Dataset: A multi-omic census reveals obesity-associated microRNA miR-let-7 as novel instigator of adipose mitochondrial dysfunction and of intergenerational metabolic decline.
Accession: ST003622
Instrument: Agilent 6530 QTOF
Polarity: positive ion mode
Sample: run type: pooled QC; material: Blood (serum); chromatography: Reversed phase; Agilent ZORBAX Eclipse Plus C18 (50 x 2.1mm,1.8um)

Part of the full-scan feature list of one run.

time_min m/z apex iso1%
2.65 110.012 1.5e3 -
2.65 184.984 8.7e2 -
2.66 116.976 1.4e3 -
2.66 224.129 9.1e2 -
2.66 181.989 7.7e2 -
2.66 128.070 7.5e2 -
2.66 109.075 1.1e3 -
2.67 187.060 7.4e2 -
2.68 142.963 1.1e3 -
2.68 186.075 1.0e3 -
2.70 223.987 1.4e3 -
2.70 416.122 2.3e3 -
2.71 43.055 3.6e3 -
2.71 61.065 2.2e3 -
2.71 327.191 1.8e3 21
2.71 193.098 9.6e2 -
2.71 161.181 8.7e2 -
2.72 84.081 4.0e3 -
2.72 159.066 1.2e3 -
2.72 142.059 1.1e3 -
2.72 277.028 8.9e2 -
2.72 221.092 2.0e3 -
2.72 115.059 1.2e3 -
2.72 148.078 8.1e2 -
2.72 201.005 7.2e2 -
2.73 290.161 2.6e3 22
2.73 354.199 2.1e3 -
2.73 199.083 1.1e3 -
2.73 417.118 3.3e3 37
2.74 151.036 1.2e3 -
2.74 239.024 9.8e2 -
2.75 42.035 3.7e3 -
2.75 61.008 2.5e3 -
2.75 117.055 8.3e2 -
2.75 119.088 7.1e2 -
2.76 142.963 1.1e3 -
2.76 174.957 8.2e2 -
2.77 98.984 1.9e3 -
2.77 159.971 7.5e2 -
2.77 59.061 7.1e2 -
2.78 257.969 8.3e2 -
2.78 419.315 7.8e2 -
2.78 230.100 7.3e2 -
2.79 184.987 8.6e2 -
2.79 116.069 8.2e2 -
2.79 197.997 7.6e2 -
2.79 64.082 7.1e2 -
2.80 90.008 1.3e3 -
2.80 180.992 1.1e3 -
2.81 128.070 7.4e2 -
2.82 207.984 1.1e3 -
2.82 263.074 7.0e2 -
2.83 89.008 8.5e2 -
2.83 185.035 7.3e2 -
2.84 151.096 1.3e3 -
2.84 88.509 7.7e2 -
2.84 959.961 7.1e2 -
2.86 179.990 3.3e3 -
2.86 140.962 1.1e3 -
2.86 419.317 8.8e2 -
2.87 151.092 9.5e2 -
2.87 151.035 1.5e3 -
2.88 72.938 7.2e2 -
2.88 139.965 1.2e3 -
2.88 101.078 1.1e3 -
2.88 130.045 7.9e2 -
2.89 203.047 1.0e3 -
2.89 257.966 8.5e2 -
2.90 227.995 2.5e3 -
2.90 83.061 2.0e3 -
2.90 61.039 1.7e3 -
2.90 195.994 1.4e3 -
2.91 115.040 3.3e3 -
2.91 227.997 2.2e3 -
2.91 87.044 1.6e3 -
2.92 130.086 8.3e2 -
2.92 245.153 7.4e2 -
2.92 109.075 1.1e3 -
2.92 143.959 7.8e2 -
2.93 201.073 3.1e3 -
2.93 123.057 9.5e2 -
2.93 186.075 8.8e2 -
2.94 142.054 7.4e2 -
2.94 88.510 7.1e2 -
2.94 99.044 1.8e3 -
2.94 178.121 1.4e3 -
2.94 140.965 1.0e3 -
2.94 82.024 8.0e2 -
2.94 245.149 8.0e2 -
2.95 194.117 1.4e3 -
2.95 130.008 3.3e3 -
2.95 144.062 7.5e2 -
2.96 139.964 1.3e3 -
2.96 59.060 7.4e2 -
2.97 172.957 1.6e3 -
2.97 142.961 1.1e3 -
2.97 207.985 1.1e3 -
2.97 184.986 1.0e3 -
2.97 257.969 7.7e2 -
2.98 64.082 8.2e2 -
2.98 128.071 7.5e2 -
3.00 223.990 1.6e3 -
3.00 124.086 1.3e3 -
3.00 217.154 7.2e2 -
3.01 307.064 2.4e3 -
3.01 279.133 1.6e3 -
3.01 197.997 7.8e2 -
3.02 340.158 1.3e3 -
3.02 183.989 9.2e2 -
3.02 127.037 9.6e2 -
3.02 130.966 9.2e2 -
3.03 181.987 9.5e2 -
3.03 348.160 9.1e2 -
3.03 174.955 7.3e2 -
3.04 131.929 9.5e2 -
3.04 228.047 7.5e2 -
3.05 419.313 8.4e2 -
3.06 253.026 1.3e3 -
3.06 212.000 1.0e3 -
3.06 178.123 9.3e2 -
3.07 184.986 1.1e3 -
3.07 89.009 8.3e2 -
3.08 97.969 3.0e3 -
3.08 90.508 1.2e3 -
3.09 154.969 1.4e3 -
3.09 156.047 1.3e3 -
3.10 419.316 8.3e2 -
3.10 159.002 1.1e3 -
3.11 140.963 9.1e2 -
3.11 174.953 8.0e2 -
3.11 959.964 9.3e2 -
3.12 173.077 8.7e2 -
3.13 171.991 9.4e2 -
3.13 263.077 7.2e2 -
3.14 145.048 1.9e3 -
3.14 128.069 7.1e2 -
3.15 203.052 1.2e3 -
3.15 173.077 9.2e2 -
3.15 152.027 8.2e2 -
3.15 143.994 7.4e2 -
3.16 236.942 7.6e2 -
3.16 142.964 1.1e3 -
3.17 100.157 7.0e2 -
3.18 180.989 1.1e3 -
3.18 149.986 8.0e2 -
3.18 207.985 1.2e3 -
3.18 160.074 1.1e3 -
3.19 176.128 1.2e3 -
3.19 172.960 1.0e3 -
3.20 419.314 7.7e2 -
3.20 159.968 1.3e3 -
3.21 156.044 2.1e3 -
3.21 234.027 1.1e3 -
3.21 152.023 9.4e2 -
3.21 138.966 8.0e2 -
3.22 110.011 1.8e3 -
3.22 195.994 1.3e3 -
3.22 186.076 8.8e2 -
3.22 96.961 8.5e2 -
3.22 127.038 7.1e2 -
3.23 101.078 1.2e3 -
3.23 140.964 8.1e2 -
3.23 177.104 7.0e2 -
3.23 113.964 8.8e2 -
3.24 224.128 1.5e3 -
3.24 146.073 1.2e3 -
3.24 257.967 9.6e2 -
3.24 181.989 8.3e2 -
3.25 145.049 1.9e3 -
3.25 128.068 8.5e2 -
3.25 339.153 2.7e3 24
3.25 142.960 1.0e3 -
3.26 203.053 1.1e3 -
3.27 82.023 8.5e2 -
3.27 655.172 2.0e3 34
3.29 126.052 9.7e2 -
3.29 656.168 7.2e2 -
3.30 166.047 1.3e3 -
3.30 90.508 1.1e3 -
3.30 130.044 1.1e3 -
3.30 245.146 9.6e2 -
3.30 170.081 8.4e2 -
3.30 131.929 8.2e2 -
3.30 136.051 2.4e3 -
3.30 69.034 1.0e3 -
3.30 116.071 7.9e2 -
3.31 145.053 1.6e3 -
3.31 183.986 1.1e3 -
3.31 441.298 7.1e2 -
3.31 64.081 7.0e2 -
3.32 140.962 9.6e2 -
3.32 130.966 9.1e2 -
3.33 419.320 7.0e2 -
3.34 245.149 1.4e3 -
3.34 184.985 1.2e3 -
3.35 336.069 2.6e3 -
3.35 192.066 2.4e3 -
3.35 298.116 1.1e3 -
3.36 320.096 3.5e3 -
3.36 943.986 1.1e3 -
